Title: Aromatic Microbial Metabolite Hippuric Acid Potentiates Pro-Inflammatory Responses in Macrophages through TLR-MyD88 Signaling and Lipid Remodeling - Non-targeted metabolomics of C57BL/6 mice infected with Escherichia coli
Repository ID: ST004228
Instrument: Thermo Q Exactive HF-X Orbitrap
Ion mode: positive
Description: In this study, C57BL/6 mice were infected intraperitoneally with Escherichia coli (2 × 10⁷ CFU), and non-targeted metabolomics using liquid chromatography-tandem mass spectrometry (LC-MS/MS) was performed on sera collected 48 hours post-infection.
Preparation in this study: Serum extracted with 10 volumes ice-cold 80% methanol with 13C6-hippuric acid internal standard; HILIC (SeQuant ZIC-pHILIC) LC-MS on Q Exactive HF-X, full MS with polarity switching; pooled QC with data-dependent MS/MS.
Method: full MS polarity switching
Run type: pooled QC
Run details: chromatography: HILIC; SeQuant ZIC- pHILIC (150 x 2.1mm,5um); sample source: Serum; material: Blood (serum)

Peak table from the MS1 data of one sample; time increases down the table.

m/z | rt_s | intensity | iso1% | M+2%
98.024 | 437 | 2.8e5 | - | -
211.039 | 437 | 2.6e5 | - | -
70.065 | 439 | 3.7e6 | - | -
116.054 | 439 | 3.0e6 | - | -
164.074 | 439 | 1.6e6 | - | -
212.091 | 439 | 1.5e6 | - | -
133.064 | 439 | 1.3e6 | - | -
133.058 | 439 | 1.3e6 | - | -
134.058 | 439 | 1.0e6 | - | -
265.115 | 439 | 7.0e5 | - | -
155.043 | 439 | 6.7e5 | - | -
418.158 | 439 | 5.8e5 | - | -
133.049 | 439 | 5.2e5 | - | -
236.125 | 439 | 4.7e5 | - | -
116.048 | 439 | 4.2e5 | - | -
133.074 | 439 | 4.1e5 | - | -
87.056 | 439 | 4.1e5 | - | -
318.939 | 439 | 3.8e5 | - | -
183.044 | 439 | 3.4e5 | - | -
133.052 | 439 | 2.8e5 | - | -
294.051 | 439 | 2.7e5 | - | -
147.048 | 440 | 1.1e6 | - | -
133.065 | 440 | 5.1e5 | - | -
72.045 | 440 | 4.6e5 | - | -
177.044 | 440 | 3.9e5 | - | -
212.122 | 440 | 3.8e5 | - | -
218.139 | 440 | 3.0e5 | - | -
224.059 | 440 | 2.7e5 | - | -
116.068 | 441 | 3.8e6 | - | -
248.125 | 441 | 2.0e6 | 13 | -
80.050 | 441 | 4.6e5 | - | -
116.060 | 442 | 1.5e6 | - | -
179.041 | 442 | 4.1e5 | - | -
302.160 | 442 | 3.2e5 | - | -
240.110 | 443 | 2.2e6 | 9 | -
717.062 | 443 | 1.4e6 | - | -
203.140 | 443 | 8.0e5 | - | -
122.088 | 443 | 7.8e5 | - | -
282.147 | 443 | 5.6e5 | - | -
122.076 | 443 | 4.2e5 | - | -
198.089 | 443 | 3.9e5 | - | -
116.435 | 444 | 6.1e5 | - | -
115.708 | 444 | 5.2e5 | - | -
71.069 | 444 | 4.5e5 | - | -
126.055 | 444 | 4.0e5 | - | -
212.113 | 444 | 3.5e5 | - | -
276.145 | 444 | 2.9e5 | - | -
75.076 | 445 | 2.3e6 | - | -
121.088 | 445 | 9.1e5 | - | -
194.049 | 445 | 7.0e5 | - | -
340.048 | 445 | 5.0e5 | - | -
202.083 | 445 | 4.1e5 | - | -
98.060 | 445 | 3.5e5 | - | -
251.047 | 445 | 3.2e5 | - | -
80.948 | 445 | 2.6e5 | - | -
713.068 | 446 | 2.9e6 | 12 | 78
711.071 | 446 | 2.8e6 | - | -
117.068 | 446 | 2.5e6 | - | -
709.074 | 446 | 1.2e6 | - | -
157.098 | 446 | 8.1e5 | - | -
313.984 | 446 | 6.4e5 | - | -
338.051 | 446 | 6.1e5 | - | -
719.059 | 446 | 5.8e5 | - | -
124.089 | 446 | 5.3e5 | - | -
285.048 | 446 | 4.3e5 | - | -
181.038 | 446 | 2.6e5 | - | -
122.082 | 448 | 2.0e6 | - | -
122.095 | 448 | 3.1e5 | - | -
287.045 | 448 | 3.0e5 | - | -
326.088 | 448 | 2.7e5 | - | -
153.041 | 449 | 2.2e6 | - | -
116.075 | 449 | 1.3e6 | - | -
273.109 | 449 | 9.5e5 | - | -
155.011 | 449 | 3.8e5 | - | -
121.081 | 450 | 4.6e6 | - | -
285.083 | 450 | 1.6e6 | - | -
231.135 | 450 | 1.6e6 | 17 | -
122.087 | 450 | 1.3e6 | 17 | -
237.148 | 451 | 5.5e5 | - | -
132.066 | 451 | 5.0e5 | - | -
333.173 | 451 | 4.8e5 | - | -
400.147 | 451 | 4.6e5 | - | -
540.273 | 451 | 3.4e5 | - | -
327.159 | 452 | 4.1e6 | 11 | -
348.177 | 452 | 5.5e5 | - | -
104.072 | 452 | 5.4e5 | - | -
212.087 | 452 | 5.4e5 | - | -
343.162 | 452 | 4.6e5 | - | -
354.203 | 452 | 4.1e5 | - | -
231.171 | 452 | 3.9e5 | - | -
213.101 | 452 | 3.6e5 | - | -
187.108 | 452 | 2.9e5 | - | -
195.123 | 453 | 3.0e6 | - | -
190.144 | 453 | 8.9e5 | - | -
262.129 | 453 | 4.4e5 | - | -
139.051 | 453 | 2.8e5 | - | -
232.118 | 453 | 2.7e5 | - | -
100.076 | 454 | 9.8e5 | - | -
95.061 | 454 | 5.6e5 | - | -
155.107 | 454 | 4.9e5 | - | -
109.076 | 454 | 3.3e5 | - | -
128.071 | 455 | 5.8e5 | - | -
162.077 | 455 | 5.3e5 | - | -
288.145 | 455 | 3.7e5 | - | -
229.144 | 455 | 2.9e5 | - | -
279.101 | 457 | 2.1e6 | 14 | -
126.103 | 457 | 7.1e5 | - | -
202.072 | 457 | 5.0e5 | - | -
96.068 | 457 | 4.3e5 | - | -
170.089 | 457 | 3.9e5 | - | -
97.076 | 457 | 3.1e5 | - | -
172.134 | 458 | 2.3e6 | - | -
147.077 | 458 | 6.5e5 | - | -
158.082 | 458 | 3.0e5 | - | -
193.998 | 458 | 3.0e5 | - | -
210.080 | 458 | 2.9e5 | - | -
212.107 | 458 | 2.7e5 | - | -
156.991 | 459 | 3.3e5 | - | -
260.125 | 459 | 2.8e5 | - | -
182.093 | 459 | 2.8e5 | - | -
332.171 | 459 | 2.8e5 | - | -
224.129 | 460 | 4.9e6 | - | -
205.119 | 460 | 8.0e5 | - | -
240.143 | 460 | 7.7e5 | - | -
191.058 | 460 | 6.0e5 | - | -
212.104 | 460 | 5.5e5 | - | -
134.082 | 460 | 4.8e5 | - | -
210.063 | 460 | 3.0e5 | - | -
146.118 | 461 | 3.8e6 | - | -
84.081 | 461 | 2.1e6 | - | -
162.107 | 461 | 1.9e6 | 16 | -
192.066 | 461 | 1.6e6 | - | -
58.065 | 461 | 1.1e6 | - | -
162.715 | 461 | 6.8e5 | - | -
198.098 | 461 | 6.4e5 | - | -
126.092 | 461 | 5.7e5 | - | -
189.087 | 461 | 4.0e5 | - | -
230.103 | 461 | 3.9e5 | - | -
245.107 | 461 | 3.6e5 | - | -
192.051 | 461 | 2.7e5 | - | -
217.155 | 461 | 2.6e5 | - | -
172.171 | 462 | 1.0e6 | - | -
85.029 | 462 | 9.6e5 | - | -
162.103 | 462 | 9.3e5 | - | -
191.018 | 462 | 9.2e5 | - | -
337.064 | 462 | 8.7e5 | - | -
203.053 | 462 | 7.2e5 | - | -
161.514 | 462 | 6.6e5 | - | -
165.121 | 462 | 5.9e5 | - | -
104.107 | 462 | 5.2e5 | - | -
117.091 | 462 | 4.2e5 | - | -
162.098 | 463 | 2.1e6 | - | -
162.124 | 463 | 1.4e6 | - | -
225.132 | 463 | 6.4e5 | - | -
162.138 | 463 | 6.2e5 | - | -
378.140 | 463 | 5.5e5 | - | -
256.166 | 463 | 5.0e5 | - | -
342.203 | 463 | 4.9e5 | - | -
280.264 | 463 | 4.4e5 | - | -
59.072 | 463 | 4.1e5 | - | -
64.103 | 463 | 3.8e5 | - | -
423.184 | 463 | 3.6e5 | - | -
247.129 | 464 | 4.5e6 | 10 | -
171.165 | 464 | 4.4e6 | - | -
162.130 | 464 | 2.8e6 | - | -
315.159 | 464 | 1.5e6 | - | -
171.162 | 464 | 1.3e6 | - | -
171.182 | 464 | 9.3e5 | - | -
148.043 | 464 | 3.4e5 | - | -
66.115 | 464 | 3.1e5 | - | -
103.039 | 466 | 3.5e6 | - | -
111.148 | 466 | 1.2e6 | - | -
170.520 | 466 | 4.2e5 | - | -
60.081 | 466 | 3.5e5 | - | -
170.163 | 467 | 4.4e6 | - | -
163.110 | 467 | 4.0e6 | - | -
102.092 | 467 | 2.4e6 | - | -
172.167 | 467 | 2.0e6 | - | -
219.134 | 467 | 8.8e5 | - | -
334.187 | 467 | 8.4e5 | - | -
161.515 | 467 | 6.2e5 | - | -
171.822 | 467 | 4.7e5 | - | -
536.166 | 467 | 4.4e5 | - | -
59.073 | 467 | 4.1e5 | - | -
418.158 | 468 | 3.6e6 | - | -
58.065 | 468 | 1.6e6 | - | -
177.055 | 468 | 1.1e6 | - | -
195.088 | 468 | 1.1e6 | - | -
419.139 | 468 | 1.0e6 | - | -
58.065 | 468 | 8.4e5 | - | -
314.147 | 468 | 6.3e5 | - | -
462.147 | 468 | 4.5e5 | - | -
275.135 | 468 | 3.9e5 | - | -
162.116 | 469 | 6.0e6 | 17 | -
171.173 | 469 | 3.3e6 | - | -
145.100 | 469 | 3.2e6 | - | -
162.118 | 469 | 3.0e6 | - | -
247.058 | 469 | 1.1e6 | - | -
64.103 | 469 | 4.9e5 | - | -
399.251 | 469 | 3.5e5 | - | -
